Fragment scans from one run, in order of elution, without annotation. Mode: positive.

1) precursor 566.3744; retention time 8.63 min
idx	m/z	Relative intensity
1	117.0564	9.1
2	117.0862	5.8
3	227.2008	60.7
4	228.2052	22.6
5	233.1749	5.3
6	255.2323	8.8
7	298.2637	9.0
8	563.8928	9.8
9	564.2889	6.0
10	566.3746	100.0

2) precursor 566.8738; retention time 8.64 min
idx	m/z	Relative intensity
1	117.0569	14.3
2	227.2022	100.0
3	228.2048	30.2
4	281.2946	24.4
5	282.2780	21.3
6	283.2644	23.8
7	309.2703	13.2
8	563.8874	18.5
9	564.9147	12.9
10	566.8741	93.5

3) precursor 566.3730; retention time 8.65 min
idx	m/z	Relative intensity
1	195.1536	5.2
2	227.1997	28.9
3	228.1998	7.5
4	255.2333	6.8
5	282.2791	11.3
6	283.2665	6.6
7	310.3100	14.2
8	563.9075	10.8
9	564.3897	14.1
10	566.3746	100.0

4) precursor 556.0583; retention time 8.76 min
idx	m/z	Relative intensity
1	81.0331	23.4
2	175.1327	11.5
3	186.1234	9.2
4	233.1696	7.7
5	262.1960	6.1
6	273.1898	6.3
7	291.2179	6.1
8	389.2556	6.1
9	553.4060	100.0
10	554.4073	30.3

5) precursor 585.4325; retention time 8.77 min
idx	m/z	Relative intensity
1	117.0559	17.4
2	117.0906	25.6
3	118.0924	15.2
4	183.1189	6.0
5	204.1602	8.4
6	523.4393	6.0
7	558.0353	6.0
8	583.4152	12.2
9	583.4975	8.2
10	585.4339	100.0

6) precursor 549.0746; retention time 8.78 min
idx	m/z	Relative intensity
1	108.0839	20.2
2	117.0896	83.8
3	118.0945	12.6
4	175.1329	100.0
5	199.1693	47.3
6	227.2006	79.8
7	233.1702	40.1
8	282.2765	12.9
9	291.2149	15.9
10	311.2931	39.4

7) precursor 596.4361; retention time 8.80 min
idx	m/z	Relative intensity
1	86.0614	100.0
2	117.0552	30.7
3	117.0903	38.2
4	144.1003	32.3
5	175.1300	40.3
6	202.1432	32.3
7	233.1751	35.7
8	247.1852	44.1
9	310.3051	31.5
10	593.5908	37.4

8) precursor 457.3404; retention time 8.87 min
idx	m/z	Relative intensity
1	89.0625	5.1
2	117.0683	7.8
3	121.0628	26.3
4	121.1437	7.0
5	131.0696	7.0
6	138.0903	11.8
7	161.1419	6.7
8	289.1454	7.0
9	367.3731	7.0
10	457.3363	100.0

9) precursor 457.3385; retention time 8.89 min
idx	m/z	Relative intensity
1	81.0346	8.9
2	83.0492	6.4
3	122.0670	13.6
4	138.0892	5.9
5	185.1169	6.4
6	189.0965	7.2
7	233.2777	6.9
8	263.1786	6.2
9	303.2371	7.7
10	457.3412	100.0

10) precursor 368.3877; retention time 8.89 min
idx	m/z	Relative intensity
1	122.0969	6.7
2	172.1611	6.4
3	183.1855	9.6
4	256.2609	21.8
5	257.2733	8.0
6	284.3019	11.2
7	314.2969	12.5
8	332.3373	7.4
9	366.3746	6.4
10	368.3926	100.0

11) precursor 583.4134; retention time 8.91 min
idx	m/z	Relative intensity
1	98.9850	28.6
2	101.0623	11.6
3	115.0771	15.5
4	117.0941	13.4
5	137.1038	12.9
6	256.8538	10.8
7	311.2895	27.6
8	558.0225	26.0
9	562.5426	10.8
10	583.4156	100.0

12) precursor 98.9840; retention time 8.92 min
idx	m/z	Relative intensity
1	98.0693	4.0
2	98.9850	100.0
3	99.0497	8.0

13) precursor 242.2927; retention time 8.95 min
idx	m/z	Relative intensity
1	85.1034	100.0
2	192.8840	23.8
3	213.0745	29.7

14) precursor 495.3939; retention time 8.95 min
idx	m/z	Relative intensity
1	98.9842	100.0
2	124.1253	4.6
3	250.2683	7.0
4	267.1747	23.9
5	268.1772	5.0
6	298.2307	10.5
7	365.1578	5.8
8	435.3612	12.9
9	436.3668	7.8
10	457.3406	8.5

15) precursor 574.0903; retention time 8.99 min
idx	m/z	Relative intensity
1	117.0902	100.0
2	157.1203	15.8
3	175.1332	74.9
4	176.1347	19.3
5	186.1224	36.6
6	215.1459	39.6
7	233.1754	19.3
8	244.1768	23.2
9	311.2931	22.5
10	389.2483	18.0

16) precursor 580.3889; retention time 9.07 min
idx	m/z	Relative intensity
1	89.0606	8.7
2	98.9843	8.7
3	117.0899	30.9
4	175.1329	10.8
5	227.1969	15.9
6	255.2231	13.6
7	273.1884	17.8
8	282.2761	11.0
9	577.9070	17.4
10	580.3875	100.0

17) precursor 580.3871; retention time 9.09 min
idx	m/z	Relative intensity
1	88.0470	6.9
2	99.0777	7.6
3	146.1142	6.8
4	227.1983	15.1
5	255.2293	9.4
6	285.8581	6.8
7	478.8225	7.3
8	577.3666	8.2
9	578.3962	7.3
10	580.3868	100.0

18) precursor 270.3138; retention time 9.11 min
idx	m/z	Relative intensity
1	85.0988	5.9
2	99.1153	2.2
3	105.0444	3.0
4	139.1104	2.6
5	156.0071	5.2
6	175.1066	2.3
7	228.9678	2.7
8	241.1940	2.9
9	268.2656	2.9
10	270.3122	100.0

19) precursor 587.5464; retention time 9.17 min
idx	m/z	Relative intensity
1	108.0853	7.1
2	117.0908	39.7
3	175.1326	41.1
4	204.1528	15.3
5	233.1775	28.5
6	291.2208	8.2
7	292.2337	6.9
8	558.0113	15.0
9	585.4645	8.9
10	587.5439	100.0

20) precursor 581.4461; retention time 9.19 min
idx	m/z	Relative intensity
1	282.2771	6.0
2	296.2625	5.3
3	310.3078	4.0
4	311.3093	6.6
5	314.2908	6.1
6	324.2870	4.5
7	367.3553	6.2
8	368.3745	4.6
9	579.5437	8.8
10	581.4383	100.0

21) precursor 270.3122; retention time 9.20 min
idx	m/z	Relative intensity
1	85.1024	14.3
2	100.1058	3.9
3	127.1479	6.2
4	161.0972	6.7
5	227.2564	3.9
6	230.1373	5.7
7	268.2124	4.4
8	268.2628	5.3
9	270.3129	100.0

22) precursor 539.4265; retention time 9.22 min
idx	m/z	Relative intensity
1	83.0862	13.9
2	133.1078	8.7
3	187.1240	12.9
4	220.2189	6.2
5	282.2797	39.1
6	299.3118	7.1
7	493.4492	6.5
8	537.4027	8.5
9	537.5057	12.1
10	539.4335	100.0

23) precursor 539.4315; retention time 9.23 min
idx	m/z	Relative intensity
1	187.1487	9.0
2	281.2919	12.5
3	282.2801	37.9
4	283.2877	11.9
5	299.3028	18.8
6	522.4266	8.5
7	536.4557	8.5
8	537.2508	10.6
9	537.5257	34.7
10	539.4304	100.0

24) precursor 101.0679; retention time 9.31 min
idx	m/z	Relative intensity
1	80.9741	5.1
2	101.0711	100.0

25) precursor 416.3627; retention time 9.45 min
idx	m/z	Relative intensity
1	123.0782	10.8
2	137.0607	9.8
3	150.0655	9.2
4	151.0745	100.0
5	152.0765	12.5
6	164.0820	11.8
7	177.0905	8.4
8	191.1064	23.3
9	205.1259	14.1
10	416.3639	95.0

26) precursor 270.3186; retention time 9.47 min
idx	m/z	Relative intensity
1	85.1008	8.6
2	99.1199	3.9
3	134.0938	5.5
4	148.0915	7.2
5	183.1326	4.1
6	198.0961	5.7
7	230.1363	4.5
8	239.0528	6.4
9	254.1033	3.9
10	270.3173	100.0

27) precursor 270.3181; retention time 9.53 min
idx	m/z	Relative intensity
1	85.1022	62.2
2	125.0789	64.9
3	132.9643	51.4
4	184.0808	48.6
5	226.2451	62.2
6	230.1365	100.0
7	250.2018	67.6
8	254.2410	97.3
9	268.2500	43.3

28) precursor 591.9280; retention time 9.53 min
idx	m/z	Relative intensity
1	87.0454	100.0
2	266.2898	49.2
3	283.2770	49.2
4	310.3007	52.2
5	327.3317	50.7
6	464.2537	61.2
7	588.4350	64.2
8	588.9238	47.8
9	589.3229	47.8
10	589.9142	49.2

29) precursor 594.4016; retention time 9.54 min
idx	m/z	Relative intensity
1	162.1033	32.6
2	163.0974	30.4
3	215.0952	30.4
4	255.2289	64.2
5	309.3340	31.5
6	338.3323	30.4
7	576.6054	28.3
8	583.4049	28.3
9	591.3712	72.9
10	592.4241	100.0

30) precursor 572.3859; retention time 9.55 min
idx	m/z	Relative intensity
1	133.0886	17.9
2	170.1496	9.3
3	227.2093	18.8
4	354.8065	11.2
5	488.4116	9.6
6	553.4299	9.9
7	569.3044	20.4
8	569.4906	14.7
9	570.4230	51.1
10	572.3903	100.0

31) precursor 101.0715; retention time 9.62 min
idx	m/z	Relative intensity
1	84.0452	4.4
2	101.0710	100.0

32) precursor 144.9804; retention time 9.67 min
idx	m/z	Relative intensity
1	85.0427	1.7
2	104.0442	2.0
3	121.9662	100.0
4	123.9664	3.3
5	131.9606	10.2
6	144.9809	38.7

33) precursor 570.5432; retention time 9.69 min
idx	m/z	Relative intensity
1	133.0867	10.5
2	233.1329	11.4
3	300.2931	19.6
4	534.5242	15.3
5	536.5242	10.5
6	552.5352	42.3
7	553.5372	17.3
8	567.5592	16.5
9	568.5697	21.0
10	570.5501	100.0

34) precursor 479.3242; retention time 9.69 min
idx	m/z	Relative intensity
1	98.9835	84.3
2	116.9982	9.8
3	211.7659	7.9
4	267.1721	8.5
5	401.2717	9.5
6	410.9783	8.5
7	430.2963	8.5
8	435.3585	25.2
9	436.3531	8.5
10	479.3302	100.0

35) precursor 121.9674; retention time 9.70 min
idx	m/z	Relative intensity
1	98.9489	6.6
2	107.0714	5.6
3	120.0837	4.5
4	121.9659	100.0

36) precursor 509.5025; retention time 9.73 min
idx	m/z	Relative intensity
1	98.9825	10.3
2	133.0881	12.5
3	226.2265	11.3
4	254.2459	53.9
5	255.2501	23.2
6	271.2681	20.7
7	272.2779	11.6
8	282.2787	65.2
9	506.3476	10.3
10	509.5078	100.0

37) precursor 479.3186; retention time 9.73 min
idx	m/z	Relative intensity
1	85.1031	8.7
2	87.0431	9.6
3	98.9841	35.3
4	264.1687	10.4
5	267.1743	20.8
6	311.1341	7.1
7	432.9744	10.4
8	476.2911	7.1
9	476.4982	13.9
10	479.3221	100.0

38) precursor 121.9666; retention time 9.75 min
idx	m/z	Relative intensity
1	121.9657	100.0
2	122.0738	16.3

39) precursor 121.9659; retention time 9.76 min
idx	m/z	Relative intensity
1	100.9500	6.4
2	121.9650	100.0

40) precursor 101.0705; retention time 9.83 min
idx	m/z	Relative intensity
1	100.0739	2.6
2	101.0704	100.0
3	101.5572	6.1

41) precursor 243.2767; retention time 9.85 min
idx	m/z	Relative intensity
1	85.0793	40.0
2	85.1047	100.0
3	90.9790	36.8
4	134.0714	22.1
5	216.1131	23.2
6	226.1060	20.0
7	241.1839	23.2

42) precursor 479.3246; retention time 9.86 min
idx	m/z	Relative intensity
1	98.9826	26.0
2	116.9931	7.3
3	124.9394	21.8
4	133.0854	11.2
5	180.0619	9.1
6	188.0827	7.9
7	201.1625	8.5
8	476.2633	8.2
9	477.2724	8.2
10	479.3251	100.0

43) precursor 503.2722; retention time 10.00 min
idx	m/z	Relative intensity
1	121.1003	31.0
2	193.1583	63.8
3	411.2752	32.8
4	437.2207	60.3
5	437.9825	34.5
6	458.2815	53.4
7	470.2803	50.0
8	495.7138	32.8
9	500.3561	44.8
10	501.3551	100.0

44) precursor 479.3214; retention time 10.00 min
idx	m/z	Relative intensity
1	98.9827	10.8
2	116.9912	5.7
3	124.9441	5.7
4	200.1998	7.5
5	219.1268	6.4
6	311.1331	8.0
7	420.2509	7.5
8	421.1365	5.7
9	435.3430	8.5
10	479.3242	100.0

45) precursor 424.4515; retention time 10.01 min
idx	m/z	Relative intensity
1	172.1720	6.0
2	190.0600	8.5
3	200.1971	9.6
4	207.1732	4.4
5	379.2986	7.9
6	383.0038	5.2
7	386.9861	6.6
8	409.3676	4.4
9	422.2458	4.4
10	424.4453	100.0

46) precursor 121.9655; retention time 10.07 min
idx	m/z	Relative intensity
1	77.0379	4.4
2	121.9662	100.0

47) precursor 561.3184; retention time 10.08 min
idx	m/z	Relative intensity
1	124.0846	8.1
2	149.1322	7.3
3	171.1390	6.2
4	236.2132	9.6
5	310.3031	6.5
6	457.2832	8.6
7	559.2603	7.0
8	559.3826	100.0
9	559.5213	20.6
10	561.3218	52.3

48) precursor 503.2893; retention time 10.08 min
idx	m/z	Relative intensity
1	272.9705	38.3
2	311.2974	100.0
3	415.2307	36.7
4	437.2118	73.3
5	456.8468	41.7
6	457.1676	38.3
7	457.2750	75.0
8	500.3903	48.3
9	501.3450	98.3
10	501.4651	43.3

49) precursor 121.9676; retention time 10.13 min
idx	m/z	Relative intensity
1	121.9657	100.0
2	122.0701	5.1
3	122.0963	17.2

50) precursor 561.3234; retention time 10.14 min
idx	m/z	Relative intensity
1	283.1507	5.7
2	457.2863	5.0
3	478.0055	9.6
4	507.4032	5.0
5	557.9148	5.7
6	558.4957	6.1
7	559.2192	5.9
8	559.3785	100.0
9	559.5016	11.4
10	561.3264	62.7

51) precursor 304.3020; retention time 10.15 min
idx	m/z	Relative intensity
1	147.0118	100.0
2	212.2353	95.0
3	302.2665	95.0

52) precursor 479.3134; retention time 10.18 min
idx	m/z	Relative intensity
1	77.0031	7.2
2	89.0614	11.1
3	98.9803	7.5
4	126.0874	7.2
5	158.9633	6.0
6	273.1018	6.2
7	409.2186	8.2
8	437.3554	6.7
9	476.4947	6.2
10	479.3200	100.0

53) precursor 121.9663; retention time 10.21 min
idx	m/z	Relative intensity
1	100.9492	3.8
2	121.9666	100.0

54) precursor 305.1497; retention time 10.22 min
idx	m/z	Relative intensity
1	91.0573	100.0
2	104.9926	49.0
3	109.0031	39.2
4	111.0943	66.6
5	168.0349	58.8
6	190.0145	52.9
7	191.0131	35.3
8	256.0385	41.2
9	303.1403	82.3
10	303.3232	52.9

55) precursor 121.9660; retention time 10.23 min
idx	m/z	Relative intensity
1	83.0619	3.9
2	103.9555	3.1
3	107.8923	3.7
4	121.9669	100.0

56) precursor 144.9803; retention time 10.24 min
idx	m/z	Relative intensity
1	103.9560	1.3
2	121.9664	100.0
3	122.9671	1.6
4	123.9642	1.7
5	131.9622	13.3
6	144.9811	32.4

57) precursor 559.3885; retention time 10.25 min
idx	m/z	Relative intensity
1	125.0822	6.2
2	226.9477	6.9
3	229.0691	5.9
4	283.2700	7.4
5	445.2744	6.9
6	486.8513	8.9
7	515.3243	9.6
8	557.3630	6.2
9	557.5413	6.2
10	559.3842	100.0

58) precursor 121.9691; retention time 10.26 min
idx	m/z	Relative intensity
1	121.9668	100.0
2	122.0716	4.9
3	122.0987	10.7

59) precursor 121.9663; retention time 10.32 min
idx	m/z	Relative intensity
1	108.0688	5.6
2	121.9654	100.0

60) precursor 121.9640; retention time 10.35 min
idx	m/z	Relative intensity
1	121.9649	100.0
2	122.0714	14.4

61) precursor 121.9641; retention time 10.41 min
idx	m/z	Relative intensity
1	110.9355	7.5
2	121.9661	100.0

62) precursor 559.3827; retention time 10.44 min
idx	m/z	Relative intensity
1	81.0338	9.8
2	311.2975	9.0
3	373.9665	14.4
4	411.2633	5.9
5	513.3387	5.7
6	513.8593	10.8
7	516.3245	8.2
8	556.5259	8.0
9	556.8257	8.5
10	559.3811	100.0

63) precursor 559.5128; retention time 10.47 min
idx	m/z	Relative intensity
1	125.0929	6.3
2	157.1270	6.5
3	216.9180	5.1
4	283.2693	5.3
5	311.2912	5.6
6	442.2613	6.3
7	515.3212	11.4
8	556.4415	11.1
9	557.9100	7.2
10	559.5194	100.0

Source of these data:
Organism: Homo sapiens
Instrument: maXis
Preparation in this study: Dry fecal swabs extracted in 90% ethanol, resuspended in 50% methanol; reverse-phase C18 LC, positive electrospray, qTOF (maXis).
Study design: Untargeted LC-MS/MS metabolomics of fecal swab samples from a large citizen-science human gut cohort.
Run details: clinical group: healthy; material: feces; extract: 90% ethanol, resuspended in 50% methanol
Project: AmericanGut3K dataset
